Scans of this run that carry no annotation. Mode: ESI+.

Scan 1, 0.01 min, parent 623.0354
289.9416, 5;
331.9531, 6;
351.9619, 6;
393.9709, 13;
413.9780, 8;
415.9750, 9;
455.9889, 13;
457.9836, 5;
475.9949, 18;
477.9903, 30;
540.0059, 82;
541.0081, 12;
558.0172, 32;
623.0326, 100

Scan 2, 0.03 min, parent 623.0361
289.9442, 3;
331.9553, 8;
351.9596, 6;
353.9567, 4;
393.9699, 14;
413.9763, 12;
415.9734, 12;
455.9908, 11;
457.9867, 4;
475.9933, 16;
476.9944, 4;
477.9901, 30;
478.9867, 6;
540.0063, 79;
541.0065, 10;
558.0172, 26;
623.0321, 100

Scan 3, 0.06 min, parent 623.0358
331.9543, 10;
351.9604, 6;
393.9707, 12;
413.9768, 11;
415.9723, 14;
455.9876, 16;
457.9849, 5;
475.9950, 18;
477.9896, 31;
540.0060, 93;
541.0123, 8;
558.0169, 30;
623.0314, 100

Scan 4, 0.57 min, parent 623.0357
289.9439, 4;
331.9523, 6;
351.9595, 5;
393.9711, 11;
413.9773, 10;
415.9745, 8;
455.9881, 12;
475.9946, 15;
477.9895, 26;
540.0055, 78;
541.0073, 10;
558.0163, 26;
623.0327, 100

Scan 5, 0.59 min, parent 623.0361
125.9916, 4;
289.9459, 4;
290.9262, 5;
331.9543, 7;
351.9601, 6;
352.9452, 4;
393.9711, 16;
395.9669, 4;
413.9790, 11;
415.9713, 11;
455.9875, 15;
457.9839, 6;
475.9936, 17;
477.9896, 32;
478.9878, 4;
540.0065, 89;
541.0073, 12;
558.0181, 24;
623.0311, 100

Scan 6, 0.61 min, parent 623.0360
269.9379, 4;
289.9420, 4;
331.9520, 7;
351.9601, 6;
393.9715, 11;
413.9780, 10;
415.9729, 10;
455.9880, 16;
457.9843, 4;
475.9941, 18;
477.9903, 29;
478.9910, 5;
540.0063, 87;
541.0073, 8;
558.0147, 24;
623.0316, 100

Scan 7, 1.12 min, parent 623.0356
125.9914, 4;
289.9434, 5;
291.9376, 4;
331.9525, 5;
351.9598, 6;
393.9706, 15;
413.9783, 10;
415.9748, 10;
455.9884, 14;
475.9925, 21;
477.9890, 29;
540.0065, 87;
541.0131, 9;
558.0155, 32;
623.0322, 100

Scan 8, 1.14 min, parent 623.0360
248.9797, 4;
289.9432, 4;
290.9274, 5;
331.9523, 6;
333.9494, 5;
351.9605, 11;
393.9720, 18;
413.9749, 10;
415.9740, 14;
455.9871, 14;
457.9798, 6;
475.9950, 19;
477.9885, 31;
478.9896, 5;
540.0057, 94;
541.0052, 9;
558.0162, 27;
559.0234, 5;
623.0316, 100

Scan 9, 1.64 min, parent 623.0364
331.9533, 7;
351.9597, 4;
353.9577, 4;
393.9715, 12;
413.9758, 9;
415.9755, 9;
455.9890, 11;
457.9823, 4;
475.9945, 15;
477.9886, 27;
478.9901, 5;
540.0060, 73;
541.0084, 7;
558.0187, 21;
623.0319, 100

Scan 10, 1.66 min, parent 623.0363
291.9373, 4;
331.9558, 7;
351.9614, 6;
393.9702, 14;
413.9767, 9;
415.9717, 10;
455.9881, 15;
475.9933, 13;
477.9912, 29;
478.9879, 4;
540.0049, 84;
541.0094, 9;
558.0163, 28;
623.0317, 100

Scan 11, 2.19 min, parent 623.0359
331.9523, 6;
351.9619, 5;
393.9722, 14;
413.9780, 8;
415.9726, 9;
455.9892, 16;
457.9820, 4;
475.9928, 21;
477.9895, 30;
540.0070, 80;
541.0107, 12;
558.0156, 24;
623.0320, 100

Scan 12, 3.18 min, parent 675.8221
145.0587, 11;
187.0690, 9;
274.1022, 27;
284.0866, 9;
331.1232, 11;
331.2089, 8;
359.1177, 8;
428.1419, 12;
445.2475, 37;
446.1498, 28;
446.2552, 13;
574.3016, 38;
575.2112, 12;
575.2991, 15;
593.2217, 20;
594.2090, 8;
645.3342, 82;
646.3350, 27;
647.3303, 12;
666.8123, 11;
667.3170, 18;
675.8182, 100

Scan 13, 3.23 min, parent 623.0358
331.9563, 7;
393.9690, 11;
413.9745, 8;
415.9712, 7;
455.9863, 9;
457.9861, 4;
475.9940, 12;
477.9888, 32;
478.9877, 6;
540.0052, 83;
541.0071, 7;
558.0168, 21;
623.0308, 100

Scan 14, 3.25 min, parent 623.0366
289.9440, 4;
331.9551, 6;
353.9522, 4;
393.9703, 15;
413.9766, 8;
415.9734, 8;
455.9881, 13;
457.9842, 4;
475.9967, 14;
477.9894, 25;
478.9849, 4;
540.0069, 75;
541.0118, 7;
558.0172, 26;
623.0321, 100

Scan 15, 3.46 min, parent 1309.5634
489.2288, 2;
602.3150, 2;
821.3354, 3;
892.3718, 3;
893.4001, 2;
1004.4161, 2;
1021.4299, 5;
1022.4149, 2;
1121.3436, 2;
1192.5306, 2;
1309.5551, 100

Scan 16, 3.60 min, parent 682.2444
120.0794, 6;
271.1494, 4;
418.1902, 7;
545.8224, 3;
556.1832, 3;
596.6780, 3;
615.7271, 3;
616.2219, 3;
618.7378, 6;
622.0342, 6;
639.2342, 6;
644.0197, 4;
673.7310, 4;
674.2377, 6;
682.2422, 100

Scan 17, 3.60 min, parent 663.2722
106.0480, 8;
120.0804, 100;
121.0842, 8;
240.1374, 10;
253.1189, 56;
254.1273, 6;
268.1276, 9;
382.1608, 6;
383.1790, 5;
433.9814, 4;
497.2067, 6;
537.2256, 4;
562.4363, 4;
611.2526, 7;
622.0297, 4;
659.9789, 7

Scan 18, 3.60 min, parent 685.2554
120.0811, 14;
253.1203, 7;
615.7184, 10;
622.0223, 8;
630.2175, 8;
638.7287, 9;
673.2337, 8;
673.7349, 19;
682.2449, 100;
682.7444, 99;
683.2426, 40;
683.7527, 8

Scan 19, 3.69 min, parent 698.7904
120.0811, 51;
177.0869, 100;
178.0905, 7;
217.0974, 5;
235.1083, 22;
240.1342, 5;
268.1241, 5;
324.1549, 32;
354.1750, 4;
382.1742, 8;
430.1562, 4;
497.2018, 14;
498.1982, 5;
528.2438, 4;
537.2101, 5;
610.7408, 4;
611.2473, 8;
612.2365, 5;
654.2608, 5;
654.7625, 6;
690.2761, 4

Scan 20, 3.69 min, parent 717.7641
120.0818, 2;
121.0893, 1;
469.6622, 4;
470.1671, 2;
482.6536, 2;
527.1777, 3;
527.6808, 2;
556.1919, 1;
584.6984, 2;
585.1873, 2;
616.2227, 2;
659.2406, 2;
673.2332, 2;
673.7435, 2;
682.2444, 5;
682.7413, 2;
683.2430, 2;
708.7562, 2;
709.2458, 4;
709.7618, 2;
710.2454, 3;
717.7597, 100

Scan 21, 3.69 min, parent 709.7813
120.0812, 58;
121.0821, 9;
177.0862, 100;
178.0889, 8;
235.1072, 14;
306.1474, 6;
324.1546, 30;
346.1354, 13;
382.1736, 5;
497.1961, 8;
548.7012, 5;
550.2272, 9;
576.2098, 6;
577.2185, 5;
656.7673, 6;
657.2469, 6;
665.2607, 8;
665.7558, 10;
700.7773, 6;
701.2599, 8;
701.7722, 6;
709.7756, 17

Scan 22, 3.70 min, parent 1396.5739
657.2918, 19;
658.2880, 25;
740.2899, 21;
787.3275, 9;
869.3320, 37;
870.3315, 27;
926.3750, 17;
927.3563, 22;
1015.3912, 8;
1056.4132, 12;
1073.4209, 88;
1074.4303, 45;
1075.4208, 25;
1220.4932, 41;
1221.4769, 38;
1222.4761, 17;
1307.5166, 25;
1308.5126, 23;
1378.5570, 10;
1379.5566, 21;
1380.5837, 9;
1396.5642, 100

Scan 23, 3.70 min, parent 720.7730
717.7574, 88;
718.2579, 100;
718.7547, 55;
719.2572, 19;
720.7714, 35

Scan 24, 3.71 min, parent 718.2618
469.6684, 5;
527.1786, 10;
527.6769, 4;
584.6852, 7;
585.1923, 4;
585.6812, 3;
590.1916, 3;
673.7299, 3;
682.2387, 2;
682.7438, 7;
693.6635, 3;
695.2386, 3;
708.7535, 4;
709.2532, 4;
709.7528, 3;
710.2484, 5;
715.4655, 2;
718.2586, 100

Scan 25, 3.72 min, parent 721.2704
177.0857, 5;
324.1591, 5;
527.6779, 4;
528.6625, 6;
626.3497, 4;
666.2327, 4;
673.7285, 7;
682.2250, 6;
695.2399, 5;
709.2534, 7;
709.7379, 4;
709.7747, 5;
710.7594, 4;
717.7562, 33;
718.2538, 100;
718.7532, 76;
719.2578, 32;
719.7499, 12;
721.2607, 34

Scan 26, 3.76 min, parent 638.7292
120.0806, 9;
166.0889, 2;
205.1003, 1;
448.1417, 4;
454.1433, 3;
482.6512, 4;
483.1540, 4;
491.6547, 4;
505.1603, 2;
542.1932, 3;
542.6913, 1;
556.1848, 5;
556.6817, 3;
557.1776, 1;
565.1900, 19;
565.6959, 9;
566.1948, 4;
629.7195, 2;
630.2143, 5;
630.7170, 5;
631.2103, 1;
638.7239, 100

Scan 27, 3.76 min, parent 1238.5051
499.2237, 7;
611.2438, 11;
628.2631, 7;
740.2845, 42;
741.2867, 19;
742.2980, 9;
852.2982, 9;
869.3318, 43;
870.3304, 21;
871.3385, 9;
909.3287, 6;
926.3453, 37;
927.3569, 17;
1045.4183, 16;
1046.4225, 9;
1073.4189, 100;
1074.4225, 49;
1075.4198, 17;
1220.4935, 9;
1221.4828, 12;
1222.4762, 9;
1238.4984, 61

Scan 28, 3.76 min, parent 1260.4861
644.0038, 8;
740.2796, 4;
929.2562, 2;
1075.4258, 3;
1145.5461, 2;
1239.4960, 3;
1260.4794, 100

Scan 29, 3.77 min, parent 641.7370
120.0807, 16;
556.6831, 5;
565.1870, 19;
565.6913, 8;
566.1966, 6;
630.2200, 5;
638.7250, 100;
639.2252, 58;
639.7281, 26;
640.2330, 13;
641.7311, 6

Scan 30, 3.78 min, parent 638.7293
120.0805, 14;
166.0877, 4;
312.1261, 2;
337.1469, 3;
440.1285, 2;
448.1385, 4;
454.1336, 2;
482.6517, 7;
483.1504, 3;
505.1669, 4;
542.1826, 6;
542.6871, 3;
556.1821, 3;
556.6798, 2;
557.1778, 2;
565.1929, 19;
565.6953, 6;
566.1959, 4;
629.7207, 5;
630.2144, 2;
630.7155, 5;
638.7234, 100

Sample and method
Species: Homo sapiens
Instrument: maXis
Clinical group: inflammatory bowel disease
Material: blood serum
Project: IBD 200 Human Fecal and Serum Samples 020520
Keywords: human, fecal, IBD
